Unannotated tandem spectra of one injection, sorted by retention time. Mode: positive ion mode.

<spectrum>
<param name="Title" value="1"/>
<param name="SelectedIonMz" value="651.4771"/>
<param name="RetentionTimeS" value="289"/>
<x>213.164 245.155 319.242 337.236 338.239 339.242 339.289 355.262 356.268 397.311 398.313 485.361 525.395 526.396</x>
<h>2 3 2 100 21 2 1 9 2 21 6 1 3 1</h>
</spectrum>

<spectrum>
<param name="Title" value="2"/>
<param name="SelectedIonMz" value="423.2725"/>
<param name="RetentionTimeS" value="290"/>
<x>175.148 195.098 225.112 226.112 253.143 267.158 295.191 335.222 336.223 420.348 421.296 421.348 423.274</x>
<h>2 2 20 3 4 7 3 40 10 6 34 3 100</h>
</spectrum>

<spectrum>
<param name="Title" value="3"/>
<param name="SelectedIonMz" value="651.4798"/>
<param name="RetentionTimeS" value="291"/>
<x>245.155 319.243 320.244 337.240 338.248 339.288 355.263 356.268 397.311 398.315 479.314 525.395 526.400 567.369</x>
<h>21 19 8 95 21 10 68 20 100 36 10 33 11 12</h>
</spectrum>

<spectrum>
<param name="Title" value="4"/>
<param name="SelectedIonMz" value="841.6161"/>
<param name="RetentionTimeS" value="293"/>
<x>365.267 366.270 411.287 412.290 499.340 500.343 501.346</x>
<h>12 3 12 3 100 31 5</h>
</spectrum>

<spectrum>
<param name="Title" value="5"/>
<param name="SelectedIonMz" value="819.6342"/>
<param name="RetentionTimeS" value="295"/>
<x>219.211 237.222 238.225 253.142 255.232 281.174 295.189 363.252 371.295 372.298 393.298 451.304 452.307 453.309</x>
<h>6 15 3 2 7 3 3 2 17 5 2 100 22 2</h>
</spectrum>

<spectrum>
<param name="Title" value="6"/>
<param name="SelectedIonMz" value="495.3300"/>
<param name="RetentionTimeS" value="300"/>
<x>149.133 155.069 181.160 209.080 225.112 237.114 265.145 269.136 270.139 363.252 364.256 492.370 493.354 495.330</x>
<h>2 10 2 1 2 1 2 51 13 38 8 3 7 100</h>
</spectrum>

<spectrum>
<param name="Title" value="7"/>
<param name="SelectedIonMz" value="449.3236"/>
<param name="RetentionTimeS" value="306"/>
<x>145.100 147.128 153.126 207.032 223.064 225.040 227.143 245.229 323.256 341.019 411.323 447.226 447.346 449.324</x>
<h>12 11 12 11 25 31 20 12 15 14 25 10 14 100</h>
</spectrum>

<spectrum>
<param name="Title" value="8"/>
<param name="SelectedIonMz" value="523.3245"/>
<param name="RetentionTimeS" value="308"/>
<x>155.068 159.065 269.136 321.203 365.265 381.302 391.281 392.287 403.280 435.269 463.305 464.307 521.344 523.329</x>
<h>6 6 29 6 14 9 13 7 7 7 58 23 6 100</h>
</spectrum>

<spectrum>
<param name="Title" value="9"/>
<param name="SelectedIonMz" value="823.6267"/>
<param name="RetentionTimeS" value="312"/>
<x>267.157 281.173 295.190 309.204 377.266 423.309 424.312 425.316 465.319 466.323 467.326</x>
<h>1 2 2 1 2 19 5 1 100 28 6</h>
</spectrum>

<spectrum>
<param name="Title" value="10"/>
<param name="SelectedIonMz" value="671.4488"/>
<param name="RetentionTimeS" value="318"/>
<x>165.090 201.160 337.258 355.262 413.267 414.271 493.331 501.320 502.285 583.395 584.401 585.408 669.428 671.450</x>
<h>2 2 3 7 9 6 3 8 2 69 23 5 9 100</h>
</spectrum>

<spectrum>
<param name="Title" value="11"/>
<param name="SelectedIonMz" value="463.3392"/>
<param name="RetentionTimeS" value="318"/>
<x>167.143 195.097 209.115 210.120 221.232 245.226 372.318 373.323 460.373 460.428 461.328 461.385 461.425 463.340</x>
<h>6 9 25 5 3 3 10 3 11 11 3 5 7 100</h>
</spectrum>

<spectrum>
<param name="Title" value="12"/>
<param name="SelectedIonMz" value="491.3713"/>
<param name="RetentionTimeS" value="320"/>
<x>153.126 209.114 225.110 267.154 323.257 351.253 352.252 400.362 401.360 404.308 488.375 489.376 491.372</x>
<h>6 4 7 4 28 100 18 18 13 6 6 11 32</h>
</spectrum>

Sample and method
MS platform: maXis
Preparation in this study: Chemically synthesized acyl ester mixtures; LC-MS/MS on Bruker maXis HD Q-ToF, Kinetex polar C18 column, water/acetonitrile with 0.1% formic acid gradient, positive mode.
Sample: method: LC-MS/MS, maXis Q-ToF, positive mode; material: synthetic acyl ester mixture with fatty acid C4:0; run type: standard
Data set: Synthetic mixtures of acyl esters
MassIVE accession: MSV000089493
